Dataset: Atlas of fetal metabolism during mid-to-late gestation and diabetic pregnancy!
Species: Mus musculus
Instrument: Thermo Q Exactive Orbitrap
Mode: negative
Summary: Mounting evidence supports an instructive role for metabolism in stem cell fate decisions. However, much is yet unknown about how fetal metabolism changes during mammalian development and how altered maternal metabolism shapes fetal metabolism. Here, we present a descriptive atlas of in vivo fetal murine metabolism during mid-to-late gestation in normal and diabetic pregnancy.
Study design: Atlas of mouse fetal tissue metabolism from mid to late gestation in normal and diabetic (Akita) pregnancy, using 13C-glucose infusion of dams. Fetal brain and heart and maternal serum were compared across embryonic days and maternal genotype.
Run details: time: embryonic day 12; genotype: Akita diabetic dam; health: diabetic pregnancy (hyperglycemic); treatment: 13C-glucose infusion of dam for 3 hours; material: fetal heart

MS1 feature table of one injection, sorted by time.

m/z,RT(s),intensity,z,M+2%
321.895,1390,1.1e4,-,-
358.880,1394,3.4e4,-,-
120.044,1394,3.2e4,-,-
182.996,1394,3.1e4,-,-
272.883,1394,2.8e4,-,-
167.053,1394,1.6e4,-,-
184.995,1394,1.2e4,-,-
139.974,1394,1.0e4,-,-
79.956,1401,2.8e4,-,-
126.904,1401,1.1e4,-,-
184.893,1404,1.5e4,-,-
293.073,1404,9.4e3,-,-
411.089,1408,3.9e4,-,-
182.955,1411,7.9e4,-,-
184.937,1411,4.3e4,-,-
184.986,1411,2.8e4,-,-
184.952,1411,2.8e4,-,-
335.902,1411,2.1e4,-,-
94.982,1411,1.4e4,-,-
414.875,1411,1.2e4,-,-
169.086,1411,9.6e3,-,-
182.935,1415,9.4e4,-,-
166.029,1415,2.2e4,-,-
94.969,1415,1.9e4,-,-
96.984,1419,2.0e4,-,-
336.898,1422,7.2e4,1,16
184.989,1422,3.4e4,-,-
166.060,1422,1.7e4,-,-
398.021,1422,1.4e4,-,-
436.857,1422,1.0e4,-,-
182.987,1426,8.6e4,-,-
311.161,1426,1.2e4,-,-
182.992,1430,8.0e4,-,-
114.935,1430,5.1e4,-,-
166.046,1430,2.1e4,-,-
167.053,1430,1.7e4,-,-
94.955,1430,1.1e4,-,-
169.122,1430,1.1e4,-,-
165.996,1430,9.5e3,-,-
182.927,1433,1.8e4,-,-
182.946,1440,2.9e4,-,-
139.937,1440,2.3e4,-,-
166.060,1440,1.6e4,-,-
169.085,1440,1.1e4,-,-
184.943,1440,9.8e3,-,-
126.091,1440,9.7e3,-,-
106.040,1444,5.1e4,-,-
115.050,1448,1.1e4,-,-
222.020,1448,1.1e4,-,-
182.936,1451,9.4e4,-,-
182.988,1451,9.1e4,-,-
167.053,1451,2.1e4,-,-
94.969,1455,2.0e4,-,-
300.910,1455,1.2e4,-,-
148.951,1455,1.1e4,-,-
454.175,1455,9.6e3,-,-
184.952,1459,2.7e4,-,-
275.092,1459,1.0e4,-,-
144.110,1459,9.8e3,-,-
182.996,1462,3.0e4,-,-
228.125,1462,1.3e4,-,-
169.086,1462,1.2e4,-,-
184.995,1466,1.1e4,-,-
172.141,1466,1.0e4,-,-
380.905,1470,3.4e4,-,-
97.039,1470,1.0e4,-,-
128.070,1470,1.0e4,-,-
180.102,1470,1.0e4,-,-
302.928,1473,2.9e4,-,-
94.982,1473,1.3e4,-,-
221.118,1473,1.2e4,-,-
480.864,1473,1.1e4,-,-
440.872,1477,2.2e4,-,-
166.060,1477,1.7e4,-,-
484.879,1477,1.3e4,-,-
313.164,1477,1.2e4,-,-
279.906,1477,9.7e3,-,-
167.053,1480,1.9e4,-,-
379.909,1480,1.8e4,-,-
402.887,1480,1.6e4,-,-
183.003,1480,9.7e3,-,-
241.964,1484,2.0e4,-,-
301.931,1484,1.5e4,-,-
424.912,1484,1.1e4,-,-
94.969,1487,1.8e4,-,-
469.012,1487,1.2e4,-,-
182.956,1491,7.7e4,-,-
439.875,1491,1.2e4,-,-
376.072,1491,9.8e3,-,-
79.956,1495,3.2e4,-,-
187.133,1495,1.1e4,-,-
381.905,1495,1.0e4,-,-
242.961,1498,3.6e4,-,-
436.038,1498,1.1e4,-,-
171.121,1498,1.1e4,-,-
166.060,1502,2.2e4,-,-
324.910,1502,1.4e4,-,-
144.966,1509,1.1e4,-,-
186.076,1509,1.0e4,-,-
184.968,1512,5.7e4,-,-
94.992,1512,3.9e4,-,-
169.086,1512,1.4e4,-,-
258.113,1512,9.4e3,-,-
183.028,1520,7.4e4,-,-
185.027,1520,2.8e4,-,-
207.113,1520,9.5e3,-,-
182.955,1523,7.9e4,-,-
184.952,1523,2.9e4,-,-
263.947,1523,1.2e4,-,-
182.936,1527,9.8e4,-,-
182.987,1527,8.8e4,-,-
184.932,1527,3.2e4,-,-
216.964,1527,1.3e4,-,-
106.040,1530,1.0e5,-,-
182.998,1530,2.8e4,-,-
121.039,1530,1.0e4,-,-
125.034,1534,9.7e3,-,-
169.086,1538,1.4e4,-,-
265.086,1538,9.6e3,-,-
166.029,1541,2.7e4,-,-
340.203,1545,1.1e4,-,-
184.097,1545,9.7e3,-,-
225.076,1548,9.4e3,-,-
182.897,1555,6.0e4,-,-
165.996,1555,1.7e4,-,-
471.008,1555,1.1e4,-,-
235.133,1555,9.5e3,-,-
182.930,1562,3.7e4,-,-
184.952,1562,3.2e4,-,-
97.039,1562,9.8e3,-,-
166.077,1565,2.5e4,-,-
184.969,1565,2.1e4,-,-
169.085,1579,1.1e4,-,-
356.001,1579,9.8e3,-,-
183.030,1586,3.7e4,-,-
166.030,1586,2.7e4,-,-
167.053,1586,2.2e4,-,-
166.082,1586,1.1e4,-,-
241.144,1586,1.0e4,-,-
181.061,1586,9.4e3,-,-
182.997,1590,3.1e4,-,-
182.982,1593,1.9e4,-,-
166.046,1597,2.5e4,-,-
106.040,1597,1.4e4,-,-
165.996,1597,9.5e3,-,-
166.077,1600,2.9e4,-,-
167.052,1600,2.6e4,-,-
166.065,1600,2.2e4,-,-
194.905,1600,1.7e4,-,-
100.003,1600,1.1e4,-,-
240.160,1600,9.6e3,-,-
109.039,1604,1.1e4,-,-
182.937,1607,9.8e4,-,-
182.897,1607,3.4e4,-,-
94.969,1607,1.2e4,-,-
167.053,1615,2.1e4,-,-
183.028,1618,4.8e4,-,-
184.988,1618,3.2e4,-,-
166.065,1618,1.9e4,-,-
182.935,1621,8.5e4,-,-
169.085,1621,1.0e4,-,-
167.053,1636,2.7e4,-,-
166.065,1646,1.9e4,-,-
